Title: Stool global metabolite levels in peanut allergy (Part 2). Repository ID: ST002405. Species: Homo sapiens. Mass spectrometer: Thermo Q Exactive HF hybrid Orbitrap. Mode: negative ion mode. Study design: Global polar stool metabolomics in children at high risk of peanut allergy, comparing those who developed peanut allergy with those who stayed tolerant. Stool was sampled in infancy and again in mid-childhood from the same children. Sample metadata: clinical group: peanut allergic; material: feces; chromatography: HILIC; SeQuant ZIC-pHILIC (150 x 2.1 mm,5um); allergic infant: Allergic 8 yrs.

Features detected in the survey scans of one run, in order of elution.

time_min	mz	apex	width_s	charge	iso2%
11.44	210.0404	1.1e6	16	1	-
11.49	145.0610	2.3e6	12	-	-
11.51	187.1084	1.6e6	12	1	-
11.59	218.0666	8.7e5	26	1	-
11.62	177.0398	7.5e6	16	1	1
11.62	215.0557	1.1e6	15	-	-
11.64	216.0510	6.4e6	11	1	1
11.64	173.0561	4.6e6	14	-	-
11.64	200.0559	1.4e6	14	-	-
11.64	288.1200	5.9e5	32	1	-
11.67	94.9795	6.1e6	60	-	-
11.67	146.0764	1.7e6	6	-	-
11.67	234.0616	3.6e5	27	1	-
11.70	240.0511	3.2e6	14	1	-
11.70	146.0130	2.0e6	8	-	-
11.70	78.9579	1.1e6	16	-	-
11.70	173.0926	3.5e5	13	-	-
11.72	110.9842	9.4e6	18	-	-
11.75	146.0450	2.0e8	15	1	1
11.75	102.0550	4.0e6	15	1	-
11.75	128.0344	3.9e6	15	1	-
11.75	258.0383	2.3e6	11	1	-
11.75	168.0272	2.2e6	21	1	-
11.75	293.0990	6.3e5	12	1	-
11.75	278.0881	4.1e5	15	-	-
11.75	147.0422	4.0e5	15	-	-
11.77	146.0765	2.4e6	6	1	-
11.77	315.0810	1.4e6	14	1	-
11.77	152.0588	8.1e5	12	-	-
11.80	146.0128	1.9e6	7	1	-
11.80	246.0439	7.7e5	16	-	-
11.85	174.0401	1.2e7	14	1	-
11.85	146.0138	1.3e6	9	1	-
11.85	182.0453	8.0e5	14	-	-
11.85	221.0663	3.3e5	26	1	-
11.89	186.0403	9.1e6	15	1	-
11.91	131.0340	1.9e7	13	1	-
11.94	116.0707	4.1e6	16	1	-
11.94	187.0244	3.6e5	24	-	-
12.03	132.0293	2.1e7	15	1	-
12.03	137.0399	7.4e5	12	-	-
12.05	148.0325	1.2e6	12	1	-
12.07	239.0672	5.4e5	13	1	-
12.07	202.0354	3.8e5	11	1	-
12.07	233.0664	3.3e5	77	1	-
12.09	161.0449	2.7e6	13	1	-
12.09	74.0237	2.1e6	16	1	-
12.09	207.0507	8.3e5	15	1	-
12.16	104.0343	2.1e6	12	1	-
12.16	205.0350	6.3e5	13	1	-
12.18	211.0245	1.4e6	12	1	-
12.18	217.0828	1.2e6	13	1	-
12.20	247.0934	8.4e5	16	1	-
12.20	100.9846	7.7e5	26	-	-
12.27	73.0284	1.5e6	7	-	-
12.27	253.0564	7.0e5	15	-	-
12.27	116.9951	5.2e5	5	-	-
12.29	131.0817	1.8e6	12	1	-
12.29	147.0606	5.2e5	12	-	-
12.32	174.0878	1.1e7	15	1	-
12.32	117.0408	1.3e6	8	-	-
12.38	117.0183	1.6e8	13	1	1
12.38	147.0290	7.0e7	16	1	1
12.38	129.0184	3.3e6	13	1	-
12.38	73.0284	2.9e6	12	1	-
12.38	99.0077	1.2e6	12	-	-
12.42	117.0412	1.3e6	14	1	-
12.45	116.9960	1.3e6	8	1	-
12.45	175.0243	8.3e5	18	1	-
12.45	147.0619	5.8e5	10	1	-
12.51	146.9971	5.9e5	17	-	-
12.60	122.0238	2.0e6	19	1	-
12.64	166.0140	1.0e6	14	-	-
12.71	275.1250	5.6e5	12	1	-
12.73	145.0134	8.4e6	14	1	-
12.73	101.0234	1.2e6	14	1	-
12.75	163.0243	3.6e5	13	-	-
12.77	232.0285	5.4e6	14	1	3
12.77	128.0168	4.2e5	11	-	-
12.79	116.0166	7.9e5	13	-	-
12.92	389.1244	5.8e5	14	1	2
12.92	194.0579	3.4e5	15	2	-
12.94	103.0026	8.9e6	14	1	-
13.01	148.9907	3.4e5	10	1	1
13.11	133.0408	5.4e5	5	-	-
13.14	132.9849	3.7e5	13	-	-
13.20	133.0133	5.5e7	15	1	1
13.20	115.0026	2.0e6	14	1	-
13.22	190.0352	8.5e5	13	1	-
13.28	133.0407	4.2e5	4	-	-
13.37	193.0349	6.8e5	38	1	-
13.43	203.0670	8.1e5	11	1	-
13.58	152.9855	3.0e7	14	1	5
13.60	174.9676	4.0e5	14	-	-
13.64	152.9512	3.3e5	10	1	-
13.75	225.0515	1.0e6	14	1	1
13.88	175.0355	3.2e6	13	1	1
13.88	96.9685	1.1e6	358	-	-
13.88	132.0293	7.0e5	11	1	-
14.21	203.0558	1.3e6	13	1	1
14.49	154.0139	5.3e5	13	1	-
14.74	246.0618	3.6e5	14	1	-
14.78	88.9870	1.1e7	17	1	-
14.78	200.9649	3.3e5	11	1	-
14.97	96.9590	1.7e7	13	1	4
14.97	194.9270	9.5e6	8	1	8
14.97	118.9411	6.5e5	16	-	-
14.97	216.9091	6.3e5	11	-	-
14.99	138.9698	6.9e5	10	-	-
15.05	168.9629	4.6e5	10	-	-
15.12	189.0400	1.5e6	9	1	1
15.29	191.0192	1.1e6	23	1	-
15.31	175.0242	2.6e7	14	1	1
15.31	157.0135	1.4e6	13	1	-
16.75	93.0335	3.9e5	853	1	-
17.57	131.0816	1.1e6	24	1	-
17.61	183.1246	3.7e5	23	1	-
19.25	146.9651	8.5e5	173	-	-
19.27	145.0974	1.7e7	22	1	-
19.27	229.0803	4.2e5	25	1	-
19.33	185.0902	3.7e5	23	1	-
20.33	173.1037	1.4e6	27	1	-
20.40	183.1121	4.1e5	22	-	-
26.24	166.9567	2.0e6	34	1	-
26.30	100.9845	6.7e6	81	-	-
26.30	144.9746	3.7e6	81	-	-
26.30	122.9665	1.7e6	34	1	-
26.30	184.9674	1.0e6	32	-	-
26.30	80.0107	3.7e5	36	-	-
26.32	188.9388	1.2e6	36	1	1
26.32	162.9593	9.1e5	30	-	-
26.32	228.9316	6.1e5	92	-	-
26.32	400.8678	3.9e5	47	1	3
26.32	294.9035	3.3e5	100	-	-
26.35	156.9424	4.0e5	405	-	-
27.12	90.9703	1.6e6	559	-	-
27.12	94.9919	5.0e5	242	-	-
27.42	182.9308	1.4e6	55	1	-
27.44	138.9407	8.5e5	55	1	6
27.58	220.8869	1.8e6	38	-	-
27.58	216.9155	1.3e6	27	1	-
27.60	116.9585	2.4e7	36	-	-
27.60	95.9846	5.3e6	36	-	-
27.60	154.9146	4.5e6	28	1	-
27.60	72.9686	3.2e6	29	-	-
27.60	398.8177	9.9e5	23	-	-
27.60	254.8716	5.1e5	20	-	-
27.60	300.8596	4.7e5	25	-	-
27.60	438.7715	3.9e5	17	1	-
27.62	198.9048	1.3e7	30	-	-
27.62	139.9746	1.0e7	34	-	-
27.62	200.9029	1.7e6	27	-	-
27.64	160.9486	3.0e7	34	1	7
27.64	236.8610	1.2e7	25	1	19
27.64	336.8176	3.4e6	20	1	21
27.64	292.8276	8.7e5	21	1	24
27.64	141.9729	4.7e5	32	-	-
27.66	260.9057	4.9e6	29	1	11
27.66	298.8616	3.1e6	23	1	1
27.66	118.9567	1.6e6	27	-	-
27.66	436.7737	1.1e6	20	-	-
27.66	360.8619	5.7e5	24	-	-
27.66	177.9309	4.8e5	23	-	-
27.66	242.8948	4.4e5	27	1	15
27.66	320.8433	4.0e5	33	-	-
27.68	374.7730	4.9e5	20	1	34
27.68	156.9129	4.4e5	25	-	-
27.68	119.0008	3.5e5	30	-	-
27.68	276.8534	3.3e5	29	-	-
27.86	118.9567	1.1e6	13	-	-
27.95	172.9165	5.2e5	53	-	-
